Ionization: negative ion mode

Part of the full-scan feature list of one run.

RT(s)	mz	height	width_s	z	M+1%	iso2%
883	174.864	1.3e1	19	-	-	-
884	169.878	1.3e1	9	-	-	-
886	158.940	7.1e0	8	-	-	-
886	182.991	6.1e0	14	-	-	-
887	160.934	1.0e1	15	-	-	-
887	167.880	9.1e0	9	-	-	-
887	256.822	7.1e0	7	-	-	-
887	178.943	6.1e0	10	-	-	-
888	118.929	1.2e1	11	-	-	-
888	178.892	5.1e0	10	-	-	-
889	180.939	1.5e1	18	-	-	-
892	136.891	1.5e1	14	-	-	-
892	158.935	6.1e0	10	-	-	-
894	178.948	8.1e0	8	-	-	-
899	200.856	1.4e1	9	-	-	-
900	118.926	1.2e1	8	-	-	-
900	113.924	1.0e1	7	-	-	-
901	258.814	1.4e1	11	-	-	-
901	710.454	1.4e1	5	-	-	-
901	238.870	1.2e1	12	-	-	-
901	187.890	7.1e0	17	-	-	-
902	198.896	1.3e1	5	-	-	-
905	200.857	1.4e1	6	-	-	-
906	113.926	1.5e1	15	-	-	-
906	101.934	1.5e1	10	-	-	-
908	145.901	1.2e1	13	-	-	-
908	237.872	1.1e1	8	-	-	-
908	311.751	7.1e0	6	-	-	-
909	501.145	8.1e0	7	-	-	-
909	261.820	8.1e0	7	-	-	-
909	188.886	6.1e0	8	-	-	-
910	136.893	1.0e1	9	-	-	-
911	259.818	1.5e1	8	-	-	-
911	101.936	1.5e1	8	-	-	-
911	927.212	6.1e0	13	-	-	-
912	176.850	1.5e1	11	-	-	-
914	148.900	1.1e1	13	-	-	-
916	118.927	1.5e1	31	-	-	-
916	234.871	9.5e0	5	-	-	-
916	132.868	7.1e0	21	-	-	-
917	136.893	1.1e1	4	-	-	-
918	278.785	8.2e0	11	-	-	-
919	200.858	1.5e1	6	-	-	-
919	222.858	5.3e0	11	-	-	-
920	148.903	1.4e1	30	-	-	-
920	174.866	1.1e1	6	-	-	-
920	630.371	8.1e0	8	-	-	-
921	167.878	1.4e1	8	-	-	-
921	237.869	1.3e1	9	-	-	-
921	184.894	7.1e0	12	-	-	-
921	711.457	6.1e0	7	-	-	-
923	293.178	1.4e1	22	-	-	-
924	715.171	8.1e0	8	-	-	-
926	142.900	1.4e1	8	-	-	-
927	145.901	1.1e1	11	-	-	-
928	711.465	5.1e0	8	-	-	-
929	238.867	1.6e1	34	-	-	-
929	302.786	8.0e0	9	-	-	-
931	154.946	1.3e1	24	-	-	-
932	178.893	5.1e0	7	-	-	-
933	715.171	1.3e1	11	-	-	-
933	136.893	1.1e1	17	-	-	-
933	189.886	7.1e0	7	-	-	-
934	167.880	1.5e1	17	-	-	-
934	125.900	1.1e1	33	-	-	-
934	501.138	1.1e1	17	-	-	-
934	517.131	8.1e0	9	-	-	-
935	188.885	9.3e0	14	-	-	-
935	192.894	8.1e0	9	-	-	-
937	259.820	1.5e1	5	-	-	-
937	691.548	6.1e0	7	-	-	-
937	154.955	6.1e0	11	-	-	-
938	102.934	1.2e1	9	-	-	-
938	256.829	8.1e0	13	-	-	-
940	216.851	1.1e1	11	-	-	-
940	476.177	7.1e0	7	-	-	-
942	199.849	1.4e1	8	-	-	-
942	178.886	1.1e1	6	-	-	-
943	789.226	1.2e1	9	-	-	-
943	715.183	1.1e1	8	-	-	-
944	239.876	7.1e0	9	-	-	-
945	169.877	1.5e1	9	-	-	-
945	255.232	1.1e1	7	-	-	-
946	234.822	1.6e1	14	-	-	-
946	473.138	9.5e0	6	-	-	-
946	710.446	9.1e0	7	-	-	-
946	947.220	7.1e0	10	-	-	-
947	192.890	6.1e0	18	-	-	-
948	180.846	1.4e1	13	-	-	-
948	135.902	5.1e0	6	-	-	-
949	136.890	1.3e1	7	-	-	-
949	501.127	8.1e0	11	-	-	-
949	218.827	7.1e0	9	-	-	-
949	683.483	5.1e0	6	-	-	-
950	927.229	1.4e1	14	-	-	-
950	242.822	6.1e0	9	-	-	-
951	114.933	1.4e1	14	-	-	-
951	383.709	9.1e0	10	-	-	-
952	246.820	8.1e0	7	-	-	-
952	198.900	7.1e0	10	-	-	-
